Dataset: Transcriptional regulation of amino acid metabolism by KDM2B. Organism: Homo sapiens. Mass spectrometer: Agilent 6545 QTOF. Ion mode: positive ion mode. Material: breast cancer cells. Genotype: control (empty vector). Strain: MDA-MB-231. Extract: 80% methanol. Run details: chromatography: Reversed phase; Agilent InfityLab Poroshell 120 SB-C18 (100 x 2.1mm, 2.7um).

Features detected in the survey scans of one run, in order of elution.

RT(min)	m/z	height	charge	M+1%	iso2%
1.86	134.0599	6.1e5	-	-	-
1.86	154.0858	5.0e5	-	-	-
1.86	120.9808	3.5e5	-	-	-
1.87	514.1076	2.6e5	1	15	-
1.87	500.1179	2.6e5	1	16	-
1.88	175.0894	1.4e6	1	7	-
1.88	310.0944	1.4e6	1	14	4
1.88	606.9176	8.1e5	1	20	-
1.88	129.1022	4.6e5	-	-	-
1.88	181.9865	4.2e5	-	-	-
1.88	202.1795	3.5e5	-	-	-
1.88	483.9917	3.3e5	-	-	-
1.88	278.5716	3.2e5	2	28	-
1.88	592.9400	2.5e5	-	-	-
1.88	337.1590	2.4e5	-	-	-
1.88	215.1382	1.7e5	-	-	-
1.89	198.2084	6.0e5	2	36	-
1.89	137.0455	3.7e5	-	-	-
1.89	158.0807	3.7e5	-	-	-
1.89	332.0752	2.9e5	-	-	-
1.89	118.9790	2.1e5	-	-	-
1.89	167.9713	2.0e5	-	-	-
1.91	290.1335	5.2e5	-	-	-
1.91	186.0578	2.4e5	-	-	-
1.91	139.0861	2.3e5	-	-	-
1.91	303.1652	1.6e5	-	-	-
1.92	174.0134	5.1e5	-	-	-
1.93	190.1067	1.2e6	-	-	-
1.93	260.9925	5.8e5	-	-	-
1.93	256.0811	2.3e5	-	-	-
1.93	246.0281	1.8e5	-	-	-
1.94	187.1072	1.3e6	-	-	-
1.94	168.0054	6.0e5	-	-	-
1.94	360.1387	3.8e5	-	-	-
1.94	232.0122	3.3e5	-	-	-
1.94	245.1128	1.8e5	-	-	-
1.94	313.0108	1.7e5	-	-	-
1.95	303.0554	7.1e5	-	-	-
1.95	797.2447	6.1e5	1	35	-
1.95	410.1155	5.0e5	1	17	-
1.95	359.0167	4.9e5	1	15	-
1.95	343.0438	3.0e5	-	-	-
1.95	246.1443	2.7e5	-	-	-
1.95	689.9560	2.7e5	1	31	-
1.95	556.1374	2.5e5	1	20	-
1.95	107.0704	2.2e5	-	-	-
1.95	539.1589	2.2e5	-	-	-
1.95	379.1266	2.0e5	-	-	-
1.95	420.1966	2.0e5	-	-	-
1.95	312.0674	2.0e5	-	-	-
1.95	262.0006	2.0e5	-	-	-
1.95	404.0134	1.8e5	-	-	-
1.95	442.0534	1.7e5	-	-	-
1.95	813.2152	1.7e5	-	-	-
1.95	818.9978	1.7e5	1	45	-
1.95	113.0346	1.6e5	-	-	-
1.96	139.0500	1.4e6	-	-	-
1.96	175.1073	1.3e6	1	10	-
1.96	96.0423	9.2e5	-	-	-
1.96	229.9740	7.9e5	-	-	-
1.96	121.0396	7.2e5	-	-	-
1.96	250.0375	5.4e5	1	10	-
1.96	204.1337	4.9e5	-	-	-
1.96	265.0842	2.9e5	-	-	-
1.96	217.1175	2.6e5	-	-	-
1.96	191.1457	2.4e5	-	-	-
1.96	87.0808	2.4e5	-	-	-
1.96	409.1370	2.3e5	-	-	-
1.96	201.1229	1.9e5	-	-	-
1.96	358.0085	1.6e5	-	-	-
1.96	197.0053	1.6e5	-	-	-
1.97	274.9714	2.0e5	-	-	-
1.99	437.1326	3.1e5	-	-	-
1.99	291.1181	1.9e5	-	-	-
2.00	440.0966	1.6e6	1	17	-
2.00	120.0654	1.4e6	-	-	-
2.00	184.0574	1.1e6	-	-	-
2.00	155.0810	6.3e5	-	-	-
2.00	125.0709	3.6e5	-	-	-
2.00	348.0697	3.3e5	-	-	-
2.00	178.0856	2.9e5	-	-	-
2.00	327.0071	2.5e5	-	-	-
2.00	208.0632	2.3e5	-	-	-
2.00	157.0967	2.0e5	-	-	-
2.01	402.0924	5.1e5	-	-	-
2.01	487.1153	4.5e5	1	15	-
2.01	137.0707	2.6e5	-	-	-
2.01	207.1333	1.7e5	-	-	-
2.02	119.0855	3.8e5	-	-	-
2.02	323.0901	3.6e5	-	-	-
2.02	120.9808	3.3e5	-	-	-
2.02	247.0919	1.9e5	-	-	-
2.02	98.0603	1.8e5	-	-	-
2.02	298.0777	1.7e5	-	-	-
2.03	297.1074	4.2e5	-	-	-
2.03	341.0951	1.7e5	-	-	-
2.04	312.1178	4.6e5	1	18	-
2.04	181.0523	4.4e5	-	-	-
2.04	319.1134	3.2e5	-	-	-
2.04	248.1490	2.5e5	-	-	-
